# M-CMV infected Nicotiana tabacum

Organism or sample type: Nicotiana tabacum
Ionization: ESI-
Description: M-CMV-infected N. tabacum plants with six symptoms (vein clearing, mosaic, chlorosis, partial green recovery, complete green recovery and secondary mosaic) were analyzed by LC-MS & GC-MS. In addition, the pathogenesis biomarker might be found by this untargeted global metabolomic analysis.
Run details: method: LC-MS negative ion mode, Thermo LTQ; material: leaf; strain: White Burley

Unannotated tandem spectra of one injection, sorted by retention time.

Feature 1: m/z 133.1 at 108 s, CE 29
mz <- c(114.7, 132.8)
intensity <- c(6, 100)

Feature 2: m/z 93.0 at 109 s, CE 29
mz <- c(91.8, 92.7)
intensity <- c(3, 100)

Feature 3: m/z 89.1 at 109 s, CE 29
mz <- c(60.9, 88.8)
intensity <- c(1, 100)

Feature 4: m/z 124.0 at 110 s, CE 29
mz <- c(61.7, 79.1, 79.7, 92.8, 103.8, 104.9, 123.9)
intensity <- c(100, 16, 57, 3, 4, 9, 21)

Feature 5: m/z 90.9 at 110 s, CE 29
mz <- c(76.0, 76.9, 87.9, 90.8)
intensity <- c(1, 1, 1, 100)

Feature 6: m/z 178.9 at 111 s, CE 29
mz <- c(86.6, 88.7, 106.4, 112.8, 118.9, 130.9, 132.9, 134.7, 142.8, 148.8, 158.9, 160.1, 160.9, 178.9)
intensity <- c(4, 25, 4, 6, 21, 6, 23, 100, 38, 6, 4, 5, 55, 5)

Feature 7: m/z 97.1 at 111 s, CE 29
mz <- c(52.7, 96.7)
intensity <- c(3, 100)

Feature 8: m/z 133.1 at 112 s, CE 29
mz <- c(114.7, 133.0)
intensity <- c(6, 100)

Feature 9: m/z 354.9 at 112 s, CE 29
mz <- c(311.0)
intensity <- c(100)

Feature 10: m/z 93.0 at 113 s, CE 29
mz <- c(60.0, 92.7)
intensity <- c(1, 100)

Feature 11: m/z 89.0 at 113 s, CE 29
mz <- c(58.9, 88.7)
intensity <- c(1, 100)

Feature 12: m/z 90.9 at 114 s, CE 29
mz <- c(90.1, 90.7)
intensity <- c(10, 100)

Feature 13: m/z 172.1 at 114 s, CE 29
mz <- c(72.9, 153.0, 154.1, 172.0)
intensity <- c(1, 25, 38, 100)

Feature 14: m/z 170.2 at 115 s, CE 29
mz <- c(71.8, 152.0, 152.9, 154.0, 170.2)
intensity <- c(3, 43, 100, 5, 33)

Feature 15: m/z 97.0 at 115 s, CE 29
mz <- c(52.7, 96.8)
intensity <- c(3, 100)

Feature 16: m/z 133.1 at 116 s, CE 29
mz <- c(114.8, 133.0)
intensity <- c(11, 100)

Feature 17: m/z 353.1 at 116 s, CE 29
mz <- c(134.9, 172.9, 178.9, 190.9)
intensity <- c(3, 100, 49, 14)

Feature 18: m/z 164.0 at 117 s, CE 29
mz <- c(147.0, 164.0)
intensity <- c(58, 100)

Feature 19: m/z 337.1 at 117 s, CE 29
mz <- c(163.0, 190.9)
intensity <- c(7, 100)

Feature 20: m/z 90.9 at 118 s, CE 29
mz <- c(70.9, 90.8)
intensity <- c(1, 100)

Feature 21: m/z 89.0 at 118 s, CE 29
mz <- c(88.0, 88.9)
intensity <- c(9, 100)

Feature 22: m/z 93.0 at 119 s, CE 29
mz <- c(90.9, 92.8)
intensity <- c(1, 100)

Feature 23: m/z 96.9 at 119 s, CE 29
mz <- c(52.8, 96.7)
intensity <- c(3, 100)

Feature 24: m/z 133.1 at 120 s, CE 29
mz <- c(100.9, 114.9, 132.9)
intensity <- c(1, 10, 100)

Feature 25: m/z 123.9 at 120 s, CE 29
mz <- c(61.6, 79.1, 79.7, 105.0, 106.0, 123.8)
intensity <- c(100, 17, 73, 4, 4, 29)

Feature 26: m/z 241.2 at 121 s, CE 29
mz <- c(179.0, 197.0, 198.1, 223.0, 224.1)
intensity <- c(16, 100, 11, 19, 3)

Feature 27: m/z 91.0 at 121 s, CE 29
mz <- c(70.9, 90.8)
intensity <- c(1, 100)

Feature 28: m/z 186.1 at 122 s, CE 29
mz <- c(124.9, 125.9, 140.9, 167.0, 169.1, 186.0)
intensity <- c(100, 8, 4, 5, 5, 7)

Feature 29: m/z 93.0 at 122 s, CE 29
mz <- c(62.0, 72.9, 92.7)
intensity <- c(1, 1, 100)

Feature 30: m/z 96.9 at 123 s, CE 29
mz <- c(52.7, 96.6)
intensity <- c(3, 100)

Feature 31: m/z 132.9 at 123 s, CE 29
mz <- c(114.8, 132.8)
intensity <- c(11, 100)

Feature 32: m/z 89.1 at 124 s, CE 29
mz <- c(88.7)
intensity <- c(100)

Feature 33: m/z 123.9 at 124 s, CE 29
mz <- c(61.7, 79.1, 79.8, 103.8, 104.9, 123.9)
intensity <- c(100, 18, 60, 3, 5, 25)

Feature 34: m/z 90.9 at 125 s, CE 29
mz <- c(90.3, 90.9)
intensity <- c(22, 100)

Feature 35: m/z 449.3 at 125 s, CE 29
mz <- c(155.0, 198.9, 249.1, 267.2, 273.1, 274.1, 316.9, 387.3, 388.3, 404.0, 405.3, 431.2, 432.2, 440.0)
intensity <- c(17, 35, 44, 4, 100, 11, 10, 21, 4, 7, 5, 72, 10, 5)

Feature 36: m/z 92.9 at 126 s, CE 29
mz <- c(90.0, 92.8)
intensity <- c(1, 100)

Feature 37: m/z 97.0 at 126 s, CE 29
mz <- c(52.7, 96.6)
intensity <- c(3, 100)

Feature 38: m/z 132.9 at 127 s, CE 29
mz <- c(114.8, 132.9)
intensity <- c(10, 100)

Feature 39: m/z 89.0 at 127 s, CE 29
mz <- c(75.9, 88.8)
intensity <- c(1, 100)

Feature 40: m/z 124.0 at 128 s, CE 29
mz <- c(61.7, 77.9, 79.1, 79.8, 104.1, 104.9, 123.9)
intensity <- c(100, 3, 27, 62, 3, 5, 23)

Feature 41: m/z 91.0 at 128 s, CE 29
mz <- c(89.1, 90.7)
intensity <- c(1, 100)

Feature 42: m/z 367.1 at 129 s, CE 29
mz <- c(190.8, 192.9)
intensity <- c(100, 7)

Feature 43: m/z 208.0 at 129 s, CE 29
mz <- c(119.0, 120.0, 121.0, 144.9, 146.0, 163.9, 188.9, 190.0, 208.0)
intensity <- c(5, 20, 10, 4, 8, 100, 3, 7, 3)

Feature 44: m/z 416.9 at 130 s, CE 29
mz <- c(208.0)
intensity <- c(100)

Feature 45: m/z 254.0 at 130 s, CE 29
mz <- c(207.9)
intensity <- c(100)

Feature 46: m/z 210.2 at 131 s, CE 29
mz <- c(119.9, 121.0, 122.0, 146.0, 146.9, 164.2, 165.1, 166.0, 189.9, 191.0, 192.0)
intensity <- c(13, 23, 9, 5, 9, 31, 100, 6, 4, 9, 3)

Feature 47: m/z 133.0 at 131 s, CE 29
mz <- c(86.7, 100.9, 114.8, 116.0, 132.9)
intensity <- c(2, 1, 16, 1, 100)

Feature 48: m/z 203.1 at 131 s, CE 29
mz <- c(115.8, 141.9, 158.9, 160.1, 173.0, 186.0)
intensity <- c(26, 10, 100, 11, 4, 7)

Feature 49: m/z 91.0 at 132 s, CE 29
mz <- c(70.9, 90.7)
intensity <- c(1, 100)

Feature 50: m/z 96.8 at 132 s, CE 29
mz <- c(52.7, 96.8)
intensity <- c(4, 100)

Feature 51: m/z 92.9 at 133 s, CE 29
mz <- c(91.8, 92.8)
intensity <- c(5, 100)

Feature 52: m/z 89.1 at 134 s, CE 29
mz <- c(87.8, 88.7)
intensity <- c(6, 100)

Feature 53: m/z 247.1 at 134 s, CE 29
mz <- c(111.0, 154.9, 173.0, 173.9)
intensity <- c(42, 4, 100, 6)

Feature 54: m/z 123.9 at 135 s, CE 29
mz <- c(61.8, 78.7, 79.7, 104.8, 123.8)
intensity <- c(100, 4, 71, 5, 35)

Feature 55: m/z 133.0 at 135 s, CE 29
mz <- c(88.9, 114.8, 132.8)
intensity <- c(1, 13, 100)

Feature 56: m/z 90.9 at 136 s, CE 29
mz <- c(89.7, 90.7)
intensity <- c(6, 100)

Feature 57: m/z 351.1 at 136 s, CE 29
mz <- c(100.9, 112.7, 174.9, 193.1, 231.0, 248.9, 250.0, 267.1, 291.1, 333.2, 334.3)
intensity <- c(3, 29, 10, 4, 12, 100, 11, 10, 3, 42, 5)

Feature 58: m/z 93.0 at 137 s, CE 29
mz <- c(61.0, 73.1, 92.8)
intensity <- c(1, 1, 100)

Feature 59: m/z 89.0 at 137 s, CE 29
mz <- c(76.0, 88.7)
intensity <- c(1, 100)

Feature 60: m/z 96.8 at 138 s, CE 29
mz <- c(52.6, 96.7)
intensity <- c(2, 100)

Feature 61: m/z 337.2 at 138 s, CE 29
mz <- c(163.0, 172.8, 174.0)
intensity <- c(8, 100, 5)

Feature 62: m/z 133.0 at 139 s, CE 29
mz <- c(114.8, 132.9)
intensity <- c(11, 100)

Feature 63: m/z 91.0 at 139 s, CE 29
mz <- c(90.0, 90.9)
intensity <- c(10, 100)

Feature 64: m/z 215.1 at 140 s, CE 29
mz <- c(153.0, 154.1, 196.9, 198.1)
intensity <- c(36, 5, 100, 11)

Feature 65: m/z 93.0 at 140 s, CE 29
mz <- c(91.7, 92.8)
intensity <- c(4, 100)

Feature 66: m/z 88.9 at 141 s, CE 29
mz <- c(87.9, 88.8)
intensity <- c(8, 100)

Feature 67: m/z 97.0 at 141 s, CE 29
mz <- c(52.7, 96.7)
intensity <- c(4, 100)

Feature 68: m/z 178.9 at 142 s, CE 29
mz <- c(88.7, 100.8, 106.7, 112.9, 116.8, 118.8, 130.6, 132.7, 133.7, 134.8, 142.8, 148.9, 161.0, 178.9)
intensity <- c(24, 5, 7, 9, 7, 25, 9, 17, 8, 62, 43, 9, 100, 6)

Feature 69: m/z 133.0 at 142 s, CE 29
mz <- c(86.9, 114.8, 132.8)
intensity <- c(1, 8, 100)

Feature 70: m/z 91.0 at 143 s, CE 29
mz <- c(58.9, 72.9, 90.7)
intensity <- c(1, 1, 100)

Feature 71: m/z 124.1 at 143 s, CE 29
mz <- c(61.7, 79.6, 91.9, 92.8, 96.9, 104.9, 123.8)
intensity <- c(100, 80, 6, 5, 4, 5, 35)

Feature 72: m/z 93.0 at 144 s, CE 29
mz <- c(73.1, 92.8)
intensity <- c(1, 100)

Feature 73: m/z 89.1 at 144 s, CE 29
mz <- c(74.9, 76.0, 88.7)
intensity <- c(1, 1, 100)

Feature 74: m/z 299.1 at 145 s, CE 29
mz <- c(86.7, 88.6, 100.8, 112.8, 118.8, 124.8, 130.9, 142.9, 148.8, 160.4, 161.0, 178.9, 255.1)
intensity <- c(3, 31, 16, 39, 58, 6, 21, 63, 9, 4, 30, 100, 3)

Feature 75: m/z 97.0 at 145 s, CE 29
mz <- c(52.7, 96.9)
intensity <- c(3, 100)

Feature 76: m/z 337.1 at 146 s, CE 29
mz <- c(163.0, 173.0, 190.9)
intensity <- c(8, 13, 100)

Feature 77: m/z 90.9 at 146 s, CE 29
mz <- c(88.9, 90.9)
intensity <- c(1, 100)

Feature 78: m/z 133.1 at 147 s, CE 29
mz <- c(114.7, 132.9)
intensity <- c(8, 100)

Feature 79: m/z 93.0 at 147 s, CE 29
mz <- c(74.1, 89.9, 92.7)
intensity <- c(1, 1, 100)

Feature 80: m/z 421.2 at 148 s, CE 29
mz <- c(277.0)
intensity <- c(100)

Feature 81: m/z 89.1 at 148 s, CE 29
mz <- c(87.9, 88.8)
intensity <- c(5, 100)

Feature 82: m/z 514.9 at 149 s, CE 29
mz <- c(309.0, 471.2)
intensity <- c(4, 100)

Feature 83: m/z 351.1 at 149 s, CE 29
mz <- c(112.9, 174.8, 231.0, 249.0, 250.1, 267.0, 333.2)
intensity <- c(10, 3, 9, 100, 8, 3, 24)

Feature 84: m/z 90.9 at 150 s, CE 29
mz <- c(60.9, 71.9, 90.8)
intensity <- c(1, 1, 100)

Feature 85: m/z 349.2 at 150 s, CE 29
mz <- c(241.0, 242.0)
intensity <- c(100, 7)

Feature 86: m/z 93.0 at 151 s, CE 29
mz <- c(59.9, 65.1, 71.9, 73.9, 92.8)
intensity <- c(1, 1, 1, 1, 100)

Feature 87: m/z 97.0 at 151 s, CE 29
mz <- c(52.7, 96.8)
intensity <- c(4, 100)

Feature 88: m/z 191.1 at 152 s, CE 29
mz <- c(175.9, 176.9, 190.8)
intensity <- c(100, 8, 9)

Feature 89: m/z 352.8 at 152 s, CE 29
mz <- c(191.0)
intensity <- c(100)

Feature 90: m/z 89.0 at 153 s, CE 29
mz <- c(71.0, 76.0, 88.7)
intensity <- c(1, 1, 100)

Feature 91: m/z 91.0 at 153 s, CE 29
mz <- c(59.0, 90.8)
intensity <- c(1, 100)
